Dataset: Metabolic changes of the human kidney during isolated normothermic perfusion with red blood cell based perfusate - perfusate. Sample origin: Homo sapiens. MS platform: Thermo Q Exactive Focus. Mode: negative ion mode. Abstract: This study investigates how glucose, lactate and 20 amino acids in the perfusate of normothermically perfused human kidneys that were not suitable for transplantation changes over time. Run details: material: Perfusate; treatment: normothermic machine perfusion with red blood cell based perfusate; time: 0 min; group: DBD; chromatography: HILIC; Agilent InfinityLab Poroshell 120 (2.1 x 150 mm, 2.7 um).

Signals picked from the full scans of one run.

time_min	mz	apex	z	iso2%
12.44	76.979	7.5e4	-	-
12.44	418.870	9.3e4	-	-
12.44	219.175	8.0e4	-	-
12.44	343.820	6.1e4	-	-
12.44	205.159	6.0e4	-	-
12.44	254.371	4.9e4	-	-
12.44	280.984	4.8e4	-	-
12.45	287.077	9.7e4	-	-
12.45	132.868	7.8e4	-	-
12.45	116.072	6.2e4	-	-
12.45	306.902	1.9e5	-	-
12.45	302.947	1.3e5	-	-
12.45	485.026	6.6e4	-	-
12.45	264.933	4.1e4	-	-
12.46	506.006	1.6e5	-	-
12.46	417.869	1.2e5	-	-
12.46	485.003	9.1e4	-	-
12.46	174.907	6.0e4	-	-
12.46	618.827	5.0e4	-	-
12.46	117.928	1.2e5	-	-
12.47	82.003	1.5e5	-	-
12.47	322.000	7.6e4	-	-
12.47	254.897	5.4e4	-	-
12.47	420.882	1.1e5	-	-
12.47	137.036	6.9e4	-	-
12.47	224.165	5.2e4	-	-
12.47	315.041	4.3e4	-	-
12.47	526.830	4.0e4	-	-
12.48	614.811	2.1e5	-	-
12.48	562.906	1.2e5	-	-
12.48	442.992	1.2e5	-	-
12.48	197.014	9.3e4	-	-
12.48	311.086	5.7e4	-	-
12.48	119.001	4.7e4	-	-
12.48	86.974	4.4e4	-	-
12.48	118.969	3.5e4	-	-
12.48	480.904	1.9e5	-	-
12.48	540.924	1.0e5	-	-
12.48	322.994	7.6e4	-	-
12.48	165.951	6.9e4	-	-
12.48	392.042	5.8e4	-	-
12.48	280.968	4.7e4	-	-
12.48	279.990	4.6e4	-	-
12.48	455.013	4.6e4	-	-
12.48	315.254	3.3e4	-	-
12.49	184.994	5.6e4	-	-
12.49	444.901	5.1e4	-	-
12.49	80.012	1.6e5	-	-
12.49	512.853	1.5e5	-	-
12.49	440.897	7.2e4	-	-
12.49	508.964	6.9e4	-	-
12.49	428.932	6.3e4	-	-
12.49	119.000	6.0e4	-	-
12.49	142.065	5.1e4	-	-
12.50	178.928	1.3e5	-	-
12.50	123.056	8.1e4	-	-
12.50	354.892	6.4e4	-	-
12.50	392.937	4.1e4	-	-
12.51	718.794	8.8e4	-	-
12.51	499.873	7.9e4	-	-
12.51	384.950	7.2e4	-	-
12.51	280.984	5.0e4	-	-
12.51	141.052	1.4e5	-	-
12.51	159.077	9.3e4	-	-
12.51	423.928	8.5e4	-	-
12.51	418.892	5.2e4	-	-
12.51	177.983	5.1e4	-	-
12.51	111.947	3.3e4	-	-
12.52	429.105	2.6e5	-	-
12.52	242.944	2.2e5	-	-
12.52	140.981	1.8e5	-	-
12.52	662.873	1.4e5	-	-
12.52	154.062	8.6e4	-	-
12.52	138.019	8.0e4	-	-
12.52	466.953	5.9e4	-	-
12.52	452.080	5.7e4	-	-
12.52	590.966	5.6e4	-	-
12.52	452.064	5.1e4	-	-
12.52	703.950	4.7e4	-	-
12.52	396.888	1.2e5	-	-
12.52	127.996	7.7e4	-	-
12.52	500.874	5.7e4	-	-
12.52	278.815	4.1e4	-	-
12.53	82.003	1.8e5	-	-
12.53	197.012	1.1e5	-	-
12.53	410.887	7.6e4	-	-
12.53	169.011	7.5e4	-	-
12.53	223.109	7.4e4	-	-
12.53	460.830	6.7e4	-	-
12.53	167.057	6.5e4	-	-
12.53	173.072	5.7e4	-	-
12.53	279.066	5.5e4	-	-
12.53	99.032	3.7e4	-	-
12.53	178.972	2.4e5	-	-
12.53	183.013	1.8e5	-	-
12.53	116.972	1.4e5	-	-
12.53	427.857	1.3e5	-	-
12.53	143.999	1.2e5	-	-
12.53	248.057	1.1e5	-	-
12.53	493.993	8.9e4	-	-
12.53	250.145	7.6e4	-	-
12.53	533.090	6.8e4	-	-
12.53	681.967	5.0e4	-	-
12.54	566.027	1.5e5	-	-
12.54	426.961	1.3e5	-	-
12.54	130.087	8.1e4	-	-
12.54	232.915	6.1e4	-	-
12.54	644.909	6.0e4	-	-
12.54	629.936	4.3e4	-	-
12.54	443.951	2.1e5	-	-
12.54	149.072	1.0e5	-	-
12.54	440.898	7.8e4	-	-
12.54	460.903	4.3e4	-	-
12.55	505.931	1.0e5	-	-
12.55	196.865	9.9e4	-	-
12.55	670.010	8.5e4	-	-
12.55	503.881	8.4e4	-	-
12.55	157.087	8.1e4	-	-
12.55	556.943	6.0e4	-	-
12.55	315.041	5.3e4	-	-
12.55	254.371	5.0e4	-	-
12.55	111.020	4.4e4	-	-
12.55	82.003	1.8e5	-	-
12.55	412.966	1.2e5	-	-
12.55	658.774	8.4e4	-	-
12.55	766.856	7.8e4	-	-
12.55	396.910	5.5e4	-	-
12.56	470.032	1.6e5	-	-
12.56	84.009	1.1e5	-	-
12.56	446.880	9.4e4	-	-
12.56	340.989	8.3e4	-	-
12.56	650.915	7.3e4	-	-
12.56	272.922	5.3e4	-	-
12.56	337.236	5.1e4	-	-
12.56	186.077	5.0e4	-	-
12.56	307.002	4.6e4	-	-
12.56	143.991	2.4e5	-	-
12.56	124.001	1.7e5	-	-
12.56	511.108	7.4e4	-	-
12.56	137.036	7.4e4	-	-
12.56	280.968	6.8e4	-	-
12.56	184.994	6.1e4	-	-
12.56	244.962	5.7e4	-	-
12.56	477.970	5.6e4	-	-
12.57	154.947	1.4e5	-	-
12.57	430.098	1.2e5	-	-
12.57	652.895	1.0e5	-	-
12.57	287.977	8.9e4	-	-
12.57	510.873	7.2e4	-	-
12.57	544.883	7.0e4	-	-
12.57	237.035	5.9e4	-	-
12.57	614.985	5.9e4	-	-
12.58	232.979	1.8e5	-	-
12.58	82.003	1.8e5	-	-
12.58	428.022	1.5e5	-	-
12.58	451.087	1.4e5	-	-
12.58	606.953	1.3e5	-	-
12.58	408.867	6.7e4	-	-
12.58	658.973	6.5e4	-	-
12.58	466.934	5.9e4	-	-
12.58	444.926	5.3e4	-	-
12.58	552.035	5.1e4	-	-
12.58	510.106	2.5e5	-	-
12.58	115.007	2.4e5	-	-
12.58	362.948	1.8e5	-	-
12.58	411.990	1.5e5	-	-
12.58	84.991	1.4e5	-	-
12.58	516.951	1.3e5	-	-
12.58	96.976	1.3e5	-	-
12.58	448.949	1.2e5	-	-
12.58	282.957	1.1e5	-	-
12.58	466.909	8.8e4	-	-
12.58	548.911	8.2e4	-	-
12.58	591.023	7.4e4	-	-
12.58	192.911	6.5e4	-	-
12.58	279.066	5.0e4	-	-
12.58	510.025	4.9e4	-	-
12.58	322.000	4.8e4	-	-
12.59	195.906	1.7e5	-	-
12.59	684.855	1.6e5	-	-
12.59	314.969	1.2e5	-	-
12.59	160.935	1.0e5	-	-
12.59	444.952	9.3e4	-	-
12.59	366.946	8.7e4	-	-
12.59	118.927	8.5e4	-	-
12.59	423.928	8.2e4	-	-
12.59	129.092	6.3e4	-	-
12.59	98.980	4.3e4	-	-
12.59	232.965	1.5e5	-	-
12.59	356.918	9.5e4	-	-
12.59	286.907	8.9e4	-	-
12.59	478.841	8.2e4	-	-
12.59	494.969	7.6e4	-	-
12.59	396.971	6.3e4	-	-
12.59	281.248	6.1e4	-	-
12.59	451.984	5.4e4	-	-
12.59	378.926	5.4e4	-	-
12.60	330.963	1.0e5	-	-
12.60	197.012	1.0e5	-	-
12.60	369.980	7.1e4	-	-
12.60	680.955	5.7e4	-	-
12.60	317.893	5.6e4	-	-
12.60	248.996	1.9e5	-	-
12.60	346.928	1.7e5	-	-
12.60	542.832	1.1e5	-	-
12.60	162.978	8.7e4	-	-
12.60	76.970	7.5e4	-	-
12.60	76.979	6.7e4	-	-
12.60	415.963	5.3e4	-	-
12.60	590.966	3.9e4	-	-
12.61	568.914	2.1e5	-	-
12.61	532.982	1.7e5	-	-
12.61	373.010	1.7e5	-	-
12.61	570.893	1.2e5	-	-
12.61	114.934	1.2e5	-	-
12.61	260.975	1.1e5	-	-
12.61	492.890	1.0e5	-	-
12.61	710.936	9.8e4	-	-
12.61	436.927	8.5e4	-	-
12.61	633.033	8.4e4	-	-
12.61	144.111	8.2e4	-	-
12.61	113.993	3.5e4	-	-
12.61	602.854	2.6e5	-	-
12.61	434.948	2.4e5	-	-
12.61	248.986	2.2e5	-	-
12.61	488.890	1.7e5	-	-
12.61	465.933	1.5e5	-	-
12.61	471.008	1.0e5	-	-
12.61	598.953	8.8e4	-	-
12.61	462.880	7.0e4	-	-
12.61	315.041	6.8e4	-	-
12.61	90.028	5.8e4	-	-
12.62	406.887	2.4e5	-	-
12.62	330.999	1.3e5	-	-
12.62	522.830	1.2e5	-	-
12.62	553.010	1.1e5	-	-
12.62	362.897	9.2e4	-	-
12.62	434.919	8.6e4	-	-
12.62	305.875	8.6e4	-	-
12.62	393.917	8.5e4	-	-
12.62	430.848	7.3e4	-	-
12.62	525.954	7.3e4	-	-
12.62	452.064	6.7e4	-	-
12.62	97.026	5.9e4	-	-
12.62	444.900	5.6e4	-	-
12.62	224.096	5.2e4	-	-
12.62	315.254	5.2e4	-	-
12.62	509.021	2.5e5	-	-
12.62	174.894	2.4e5	-	-
12.62	100.010	2.3e5	-	-
12.62	182.988	2.1e5	-	-
12.62	82.003	1.9e5	-	-
12.62	258.964	1.9e5	-	-
12.62	588.009	1.8e5	-	-
12.62	656.994	1.5e5	-	-
12.62	128.004	1.4e5	-	-
12.62	451.889	1.3e5	-	-
12.62	151.051	1.2e5	-	-
12.62	196.864	9.9e4	-	-
12.62	547.935	8.9e4	-	-
12.62	165.040	8.4e4	-	-
12.62	389.005	8.1e4	-	-
12.62	474.941	8.0e4	-	-
12.62	222.931	7.0e4	-	-
12.62	184.994	6.9e4	-	-
12.62	706.836	6.9e4	-	-
12.62	135.045	6.2e4	-	-
12.62	575.996	6.2e4	-	-
12.62	116.072	6.0e4	-	-
12.62	307.002	5.6e4	-	-
12.62	456.965	5.5e4	-	-
12.62	526.903	5.3e4	-	-
12.62	354.960	4.1e4	-	-
12.63	310.934	1.6e5	-	-
12.63	389.030	1.4e5	-	-
12.63	614.089	1.3e5	-	-
12.63	123.025	9.6e4	-	-
12.63	254.897	7.3e4	-	-
12.63	450.914	5.9e4	-	-
12.63	355.310	5.4e4	-	-
12.63	118.969	5.4e4	-	-
12.64	386.884	8.8e4	-	-
12.64	197.014	7.3e4	-	-
12.64	510.872	6.2e4	-	-
12.64	250.145	6.0e4	-	-
12.64	190.955	5.4e4	-	-
12.64	188.059	4.8e4	-	-
12.65	196.866	8.3e4	-	-
12.65	428.932	8.2e4	-	-
12.65	138.019	7.0e4	-	-
12.65	452.080	6.8e4	-	-
12.65	152.035	6.4e4	-	-
12.65	222.933	5.4e4	-	-
12.65	272.958	4.7e4	-	-
12.65	265.017	1.3e5	-	-
12.65	163.087	1.3e5	-	-
12.65	302.927	8.6e4	-	-
12.65	347.019	8.5e4	-	-
12.65	366.946	3.9e4	-	-
12.66	140.981	1.5e5	-	-
12.66	141.053	1.5e5	-	-
12.66	145.970	1.3e5	-	-
12.66	159.939	1.2e5	-	-
12.66	147.066	1.2e5	-	-
12.66	390.063	9.5e4	-	-
12.66	370.077	8.6e4	-	-
12.66	392.937	8.5e4	-	-
12.66	474.045	4.0e4	-	-
12.66	74.033	3.9e4	-	-
12.66	85.029	2.9e4	-	-
12.66	369.084	1.7e5	-	-
12.66	171.027	9.3e4	-	-
12.66	407.948	8.7e4	-	-
12.66	368.910	5.0e4	-	-
12.66	271.945	4.8e4	-	-
12.67	166.993	2.5e5	-	-
12.67	193.911	5.6e4	-	-
12.67	301.927	1.3e5	-	-
12.67	137.996	6.3e4	-	-
12.67	129.005	3.3e4	-	-
12.68	129.092	5.6e4	-	-
12.68	134.973	9.1e4	-	-
12.68	162.978	7.0e4	-	-
12.68	430.849	6.2e4	-	-
12.68	466.908	4.4e4	-	-
12.68	136.991	3.7e4	-	-
12.68	99.033	3.6e4	-	-
12.69	342.895	1.1e5	-	-
12.69	298.905	8.4e4	-	-
12.69	228.004	6.5e4	-	-
12.69	472.067	6.2e4	-	-
12.69	511.108	6.0e4	-	-
12.69	241.217	5.7e4	-	-
12.69	534.066	5.6e4	-	-
12.69	224.165	5.6e4	-	-
12.69	173.957	5.0e4	-	-
12.69	311.086	4.5e4	-	-
12.69	75.009	3.6e4	-	-
12.69	140.138	4.6e4	-	-
12.69	681.966	4.1e4	-	-
12.69	293.926	3.0e4	-	-
12.70	324.884	2.5e5	-	-
12.70	248.960	1.1e5	-	-
12.70	354.924	7.0e4	-	-
12.70	76.978	4.9e4	-	-
12.70	119.001	4.8e4	-	-
12.70	364.903	4.7e4	-	-
12.70	173.072	4.3e4	-	-
12.70	256.905	3.7e4	-	-
12.70	82.003	1.5e5	-	-
12.70	101.010	1.1e5	-	-
12.70	197.014	7.5e4	-	-
12.70	468.859	5.7e4	-	-
12.70	302.947	5.2e4	-	-
12.70	392.876	4.2e4	-	-
12.72	169.011	5.8e4	-	-
12.72	118.927	5.2e4	-	-
12.72	119.070	4.7e4	-	-
12.72	337.236	4.6e4	-	-
12.72	378.899	3.3e4	-	-
12.72	314.908	2.5e5	-	-
12.72	98.980	3.6e4	-	-
12.73	80.012	1.8e5	-	-
12.73	124.040	7.7e4	-	-
12.73	354.892	7.0e4	-	-
12.73	177.983	6.1e4	-	-
12.73	364.877	1.2e5	-	-
12.73	219.175	8.2e4	-	-
12.73	336.890	7.9e4	-	-
12.73	485.026	6.0e4	-	-
12.73	272.922	5.8e4	-	-
12.73	74.033	4.6e4	-	-
12.74	198.965	1.7e5	-	-
12.74	317.976	4.5e4	-	-
12.75	294.904	7.3e4	-	-
12.75	254.961	4.9e4	-	-
12.75	343.820	3.7e4	-	-
12.75	164.978	1.7e5	-	-
12.75	194.410	8.5e4	-	-
12.75	206.950	5.9e4	-	-
12.75	116.035	5.7e4	-	-
12.75	329.030	3.2e4	-	-
12.76	272.958	3.6e4	-	-
12.76	115.004	5.3e4	-	-
12.77	123.021	6.8e4	-	-
12.78	392.042	7.9e4	-	-
12.78	183.004	5.1e4	-	-
12.78	142.065	3.7e4	-	-
12.78	125.900	3.6e4	-	-
12.78	428.021	4.5e4	-	-
12.78	533.090	3.8e4	-	-
12.78	253.217	3.6e4	-	-
12.78	396.911	3.5e4	-	-
12.78	614.089	3.3e4	-	-
12.79	119.061	3.4e4	-	-
12.79	210.088	3.2e4	-	-
12.79	88.012	2.9e4	-	-
12.79	82.003	9.6e4	-	-
12.79	718.794	4.6e4	-	-
12.79	116.962	3.5e4	-	-
